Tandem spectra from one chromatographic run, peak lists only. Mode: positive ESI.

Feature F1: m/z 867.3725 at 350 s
{"m_z": [437.200, 453.168, 454.170, 455.166], "i": [53, 999, 339, 101]}

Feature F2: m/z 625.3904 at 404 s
{"m_z": [393.970, 477.991, 540.007, 558.017, 622.028, 623.032, 625.391], "i": [31, 46, 116, 36, 999, 276, 47]}

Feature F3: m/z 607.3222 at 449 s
{"m_z": [605.310, 607.325], "i": [31, 999]}

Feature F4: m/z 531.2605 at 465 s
{"m_z": [263.052, 319.111, 320.116, 375.172, 376.175, 431.238, 432.233, 531.262], "i": [17, 63, 12, 108, 38, 26, 13, 999]}

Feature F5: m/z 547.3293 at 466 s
{"m_z": [319.108, 375.173, 376.183, 431.235, 432.237, 453.214, 487.296, 509.279, 510.280], "i": [126, 375, 84, 190, 42, 43, 40, 999, 182]}

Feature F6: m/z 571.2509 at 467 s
{"m_z": [509.280, 525.249, 526.246, 531.262, 532.264, 533.270, 543.253, 544.255, 549.268, 561.268, 562.262, 571.254], "i": [53, 114, 62, 999, 417, 72, 105, 70, 33, 117, 38, 138]}

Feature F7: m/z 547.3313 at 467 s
{"m_z": [263.044, 319.111, 375.175, 376.177, 431.235, 432.235, 453.212, 509.281, 510.284], "i": [39, 81, 569, 89, 213, 41, 51, 999, 223]}

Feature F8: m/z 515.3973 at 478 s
{"m_z": [85.103, 95.085, 112.029, 121.033, 131.002, 149.013, 223.050, 231.144, 240.150, 295.197, 313.207, 313.277, 314.208, 331.216, 350.259, 350.762, 351.260, 351.761, 369.230, 387.242, 388.245, 405.253], "i": [40, 44, 217, 43, 179, 70, 360, 609, 79, 260, 273, 100, 45, 281, 999, 406, 100, 40, 48, 381, 97, 69]}

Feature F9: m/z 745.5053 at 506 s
{"m_z": [184.894, 745.507], "i": [19, 999]}

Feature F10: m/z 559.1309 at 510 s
{"m_z": [223.065, 559.131], "i": [21, 999]}

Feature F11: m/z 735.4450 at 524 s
{"m_z": [735.441], "i": [999]}

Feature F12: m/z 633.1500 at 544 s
{"m_z": [184.890, 223.062, 225.062, 267.003, 268.995, 283.046, 283.264, 285.011, 287.012, 299.060, 300.068, 355.070, 356.072, 357.070, 371.099, 431.087, 633.150], "i": [7, 11, 12, 9, 7, 12, 8, 14, 14, 8, 10, 15, 21, 26, 7, 9, 999]}

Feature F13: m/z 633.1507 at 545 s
{"m_z": [357.074, 633.149], "i": [34, 999]}

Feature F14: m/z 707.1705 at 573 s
{"m_z": [357.071, 707.169], "i": [19, 999]}

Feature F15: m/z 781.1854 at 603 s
{"m_z": [223.067, 224.071, 225.064, 281.053, 283.052, 299.063, 341.018, 343.010, 355.069, 356.071, 357.068, 358.069, 359.025, 361.028, 371.098, 372.097, 373.094, 431.093, 447.122, 781.188], "i": [11, 11, 10, 25, 14, 13, 13, 17, 13, 30, 42, 15, 15, 15, 19, 12, 12, 20, 11, 999]}

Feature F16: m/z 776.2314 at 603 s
{"m_z": [149.044, 223.064, 267.002, 281.053, 285.011, 297.081, 299.062, 301.060, 341.021, 342.023, 355.070, 356.071, 357.075, 359.031, 371.104, 372.101, 373.093, 415.039, 416.039, 429.089, 430.090, 445.114], "i": [107, 315, 123, 183, 156, 101, 375, 88, 317, 80, 999, 403, 132, 340, 385, 138, 102, 72, 81, 250, 192, 103]}

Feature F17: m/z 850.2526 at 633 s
{"m_z": [73.046, 147.067, 223.066, 266.994, 281.052, 285.010, 286.012, 297.081, 298.083, 299.063, 341.021, 355.070, 356.072, 357.072, 359.030, 361.021, 371.100, 373.099, 429.091, 430.102, 431.079, 445.122], "i": [73, 76, 230, 94, 219, 85, 82, 97, 81, 267, 180, 999, 379, 147, 152, 59, 397, 59, 265, 60, 84, 95]}

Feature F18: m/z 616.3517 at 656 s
{"m_z": [219.175, 259.168, 287.956, 393.977, 415.967, 455.992, 477.997, 540.006, 558.016], "i": [409, 477, 287, 193, 188, 262, 440, 999, 566]}

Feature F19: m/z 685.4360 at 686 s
{"m_z": [685.273, 685.436], "i": [6, 999]}

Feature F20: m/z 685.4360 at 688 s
{"m_z": [685.437], "i": [999]}

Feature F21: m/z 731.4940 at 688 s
{"m_z": [69.045, 129.988, 216.925, 686.451, 687.379, 687.444, 688.448], "i": [58, 42, 43, 130, 46, 999, 145]}

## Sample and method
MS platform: maXis
Study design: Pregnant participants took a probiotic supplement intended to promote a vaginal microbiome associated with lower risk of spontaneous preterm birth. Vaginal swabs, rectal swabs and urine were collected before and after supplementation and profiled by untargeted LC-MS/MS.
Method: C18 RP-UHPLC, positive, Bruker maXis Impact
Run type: blank
Project: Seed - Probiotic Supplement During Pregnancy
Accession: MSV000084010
